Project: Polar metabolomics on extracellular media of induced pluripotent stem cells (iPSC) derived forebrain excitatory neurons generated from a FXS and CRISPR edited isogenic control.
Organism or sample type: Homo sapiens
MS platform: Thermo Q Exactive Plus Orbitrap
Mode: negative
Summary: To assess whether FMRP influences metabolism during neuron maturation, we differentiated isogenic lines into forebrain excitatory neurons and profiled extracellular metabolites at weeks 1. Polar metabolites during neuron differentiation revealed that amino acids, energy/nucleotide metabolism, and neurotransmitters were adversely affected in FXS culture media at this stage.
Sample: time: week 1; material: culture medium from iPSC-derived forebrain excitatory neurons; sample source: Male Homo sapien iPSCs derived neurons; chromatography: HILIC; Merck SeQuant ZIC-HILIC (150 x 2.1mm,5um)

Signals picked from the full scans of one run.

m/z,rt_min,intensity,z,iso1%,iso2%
197.057,8.68,3.6e4,-,-,-
234.099,8.68,3.1e4,-,-,-
211.073,8.71,9.3e4,-,-,-
258.071,8.71,6.8e4,-,-,-
115.014,8.71,5.9e4,-,-,-
154.068,8.71,4.9e4,-,-,-
212.057,8.71,4.9e4,-,-,-
218.068,8.71,4.8e4,-,-,-
192.066,8.71,3.8e4,-,-,-
178.017,8.71,3.1e4,-,-,-
123.066,8.71,3.0e4,-,-,-
133.059,8.73,1.1e5,-,-,-
135.030,8.73,1.0e5,-,-,-
150.030,8.73,1.0e5,-,-,-
165.077,8.73,7.3e4,-,-,-
203.057,8.73,5.8e4,-,-,-
172.070,8.73,5.2e4,-,-,-
98.035,8.73,5.2e4,-,-,-
122.071,8.73,5.1e4,-,-,-
201.089,8.73,5.0e4,-,-,-
153.030,8.73,4.8e4,-,-,-
220.084,8.73,4.7e4,-,-,-
251.105,8.73,4.7e4,-,-,-
180.041,8.73,3.9e4,-,-,-
119.043,8.73,3.8e4,-,-,-
219.088,8.73,3.8e4,-,-,-
187.098,8.73,3.8e4,-,-,-
100.003,8.73,3.3e4,-,-,-
231.100,8.73,3.3e4,-,-,-
249.089,8.73,3.1e4,1,17,-
281.074,8.74,3.4e4,-,-,-
272.087,8.76,9.7e4,-,-,-
154.055,8.76,8.3e4,-,-,-
245.075,8.76,8.1e4,-,-,-
126.018,8.76,4.1e4,-,-,-
115.050,8.76,3.4e4,-,-,-
196.072,8.76,3.2e4,-,-,-
104.037,8.78,7.9e4,-,-,-
185.154,8.78,3.7e4,-,-,-
78.966,8.78,3.2e4,-,-,-
216.067,8.78,3.2e4,-,-,-
199.985,8.78,3.2e4,-,-,-
108.041,8.80,1.1e5,-,-,-
315.025,8.80,9.6e4,-,-,-
247.025,8.80,8.2e4,-,-,-
253.029,8.80,5.5e4,-,-,-
269.007,8.80,5.5e4,-,-,-
358.072,8.80,4.6e4,1,14,-
317.020,8.80,4.4e4,-,-,-
336.090,8.80,4.4e4,-,-,-
293.079,8.80,3.1e4,-,-,-
285.987,8.81,4.4e4,-,-,-
352.068,8.81,3.0e4,-,-,-
137.035,8.83,2.2e5,-,-,-
144.027,8.83,1.6e5,-,-,-
217.063,8.83,1.2e5,-,-,-
243.100,8.83,8.2e4,-,-,-
199.062,8.83,7.8e4,-,-,-
185.046,8.83,7.7e4,-,-,-
215.093,8.83,5.8e4,-,-,-
180.077,8.83,5.5e4,-,-,-
374.049,8.83,5.2e4,-,-,-
358.085,8.83,4.8e4,-,-,-
239.068,8.83,3.7e4,-,-,-
235.073,8.83,3.7e4,-,-,-
380.067,8.83,3.1e4,-,-,-
280.095,8.83,3.0e4,-,-,-
253.042,8.83,1.0e5,-,-,-
239.040,8.85,2.6e5,1,6,-
72.008,8.85,2.2e5,-,-,-
282.090,8.85,1.2e5,-,-,-
159.992,8.85,9.5e4,-,-,-
275.024,8.85,4.3e4,-,-,-
315.123,8.85,4.0e4,-,-,-
235.067,8.85,3.8e4,-,-,-
77.027,8.85,3.4e4,-,-,-
278.087,8.85,3.3e4,-,-,-
356.099,8.88,1.1e5,-,-,-
144.014,8.88,8.3e4,-,-,-
106.068,8.88,6.3e4,-,-,-
166.009,8.88,5.2e4,-,-,-
303.069,8.88,4.8e4,-,-,-
163.039,8.88,3.7e4,-,-,-
117.055,8.88,3.3e4,-,-,-
278.001,8.90,1.8e5,-,-,-
156.029,8.90,3.1e4,-,-,-
192.051,8.92,1.0e5,-,-,-
146.965,8.95,5.7e4,-,-,-
184.007,8.95,5.3e4,-,-,-
264.073,8.95,4.5e4,-,-,-
231.981,8.95,3.5e4,-,-,-
188.093,8.97,5.0e4,-,-,-
131.081,8.97,4.6e4,-,-,-
98.035,8.97,4.1e4,-,-,-
123.030,8.97,3.7e4,-,-,-
218.104,8.97,3.5e4,-,-,-
79.029,8.97,3.5e4,-,-,-
181.051,8.97,3.4e4,-,-,-
94.040,8.97,3.2e4,-,-,-
187.098,8.97,3.0e4,-,-,-
203.093,9.00,7.7e4,-,-,-
223.073,9.00,6.2e4,-,-,-
212.057,9.00,5.2e4,-,-,-
199.985,9.00,4.7e4,-,-,-
115.014,9.00,4.1e4,-,-,-
144.044,9.00,3.8e4,-,-,-
221.104,9.00,3.7e4,-,-,-
189.041,9.00,3.3e4,-,-,-
164.065,9.00,3.2e4,-,-,-
197.083,9.00,3.1e4,-,-,-
90.970,9.02,2.9e5,-,-,-
91.049,9.02,5.1e4,-,-,-
162.040,9.02,3.5e4,-,-,-
216.036,9.05,7.1e4,-,-,-
158.025,9.05,3.1e4,-,-,-
200.173,9.05,3.0e4,-,-,-
140.977,9.05,3.0e4,-,-,-
74.992,9.07,1.2e5,-,-,-
78.958,9.07,4.1e4,-,-,-
176.043,9.09,2.3e5,-,-,-
210.019,9.09,4.9e4,-,-,-
220.084,9.09,3.2e4,-,-,-
238.870,9.12,3.2e4,-,-,-
282.009,9.12,3.6e4,-,-,-
77.968,9.14,4.2e4,-,-,-
139.006,9.14,3.2e4,-,-,-
149.046,9.17,2.4e5,-,-,-
177.077,9.17,2.2e5,-,-,-
133.040,9.17,2.1e5,-,-,-
119.024,9.17,2.1e5,-,-,-
214.073,9.17,1.9e5,-,-,-
216.089,9.17,1.9e5,-,-,-
173.082,9.17,1.7e5,-,-,-
158.046,9.17,1.5e5,-,-,-
164.046,9.17,1.5e5,-,-,-
228.089,9.17,1.4e5,1,20,-
225.089,9.17,1.4e5,-,-,-
120.019,9.17,1.3e5,-,-,-
89.013,9.17,1.3e5,-,-,-
196.062,9.17,1.2e5,-,-,-
174.066,9.17,1.2e5,-,-,-
119.060,9.17,1.2e5,-,-,-
158.035,9.17,1.1e5,-,-,-
147.029,9.17,1.1e5,-,-,-
191.057,9.17,1.1e5,-,-,-
162.078,9.17,1.0e5,-,-,-
155.035,9.17,1.0e5,-,-,-
205.073,9.17,9.8e4,-,-,-
134.071,9.17,9.7e4,-,-,-
232.083,9.17,9.4e4,-,-,-
158.071,9.17,9.3e4,-,-,-
138.030,9.17,9.3e4,-,-,-
178.061,9.17,9.3e4,-,-,-
170.046,9.17,8.9e4,-,-,-
191.093,9.17,8.6e4,-,-,-
169.051,9.17,8.6e4,-,-,-
230.105,9.17,8.6e4,-,-,-
142.040,9.17,8.5e4,-,-,-
229.084,9.17,8.4e4,-,-,-
203.057,9.17,8.3e4,-,-,-
148.062,9.17,8.2e4,-,-,-
135.067,9.17,8.2e4,-,-,-
239.105,9.17,8.1e4,-,-,-
172.051,9.17,8.0e4,-,-,-
143.035,9.17,7.5e4,-,-,-
217.073,9.17,7.4e4,-,-,-
252.100,9.17,7.2e4,-,-,-
149.035,9.17,7.1e4,-,-,-
177.041,9.17,7.1e4,-,-,-
176.082,9.17,7.0e4,-,-,-
223.074,9.17,6.6e4,-,-,-
135.019,9.17,6.6e4,-,-,-
132.039,9.17,6.5e4,-,-,-
117.045,9.17,6.1e4,-,-,-
228.932,9.17,5.9e4,-,-,-
218.104,9.17,5.9e4,-,-,-
230.068,9.17,5.8e4,-,-,-
189.041,9.17,5.6e4,-,-,-
201.089,9.17,5.5e4,-,-,-
190.062,9.17,5.5e4,-,-,-
282.111,9.17,5.4e4,-,-,-
115.014,9.17,5.4e4,-,-,-
219.088,9.17,5.2e4,-,-,-
197.083,9.17,5.0e4,-,-,-
98.035,9.17,4.9e4,-,-,-
123.030,9.17,4.9e4,-,-,-
207.088,9.17,4.8e4,-,-,-
137.046,9.17,4.7e4,-,-,-
79.029,9.17,4.7e4,-,-,-
264.101,9.17,4.4e4,-,-,-
158.054,9.17,4.4e4,-,-,-
246.100,9.17,4.4e4,-,-,-
119.035,9.17,4.3e4,-,-,-
180.077,9.17,4.2e4,-,-,-
254.105,9.17,4.2e4,-,-,-
227.105,9.17,4.2e4,-,-,-
147.055,9.17,4.0e4,-,-,-
239.068,9.17,4.0e4,-,-,-
149.054,9.17,3.9e4,-,-,-
258.100,9.17,3.8e4,-,-,-
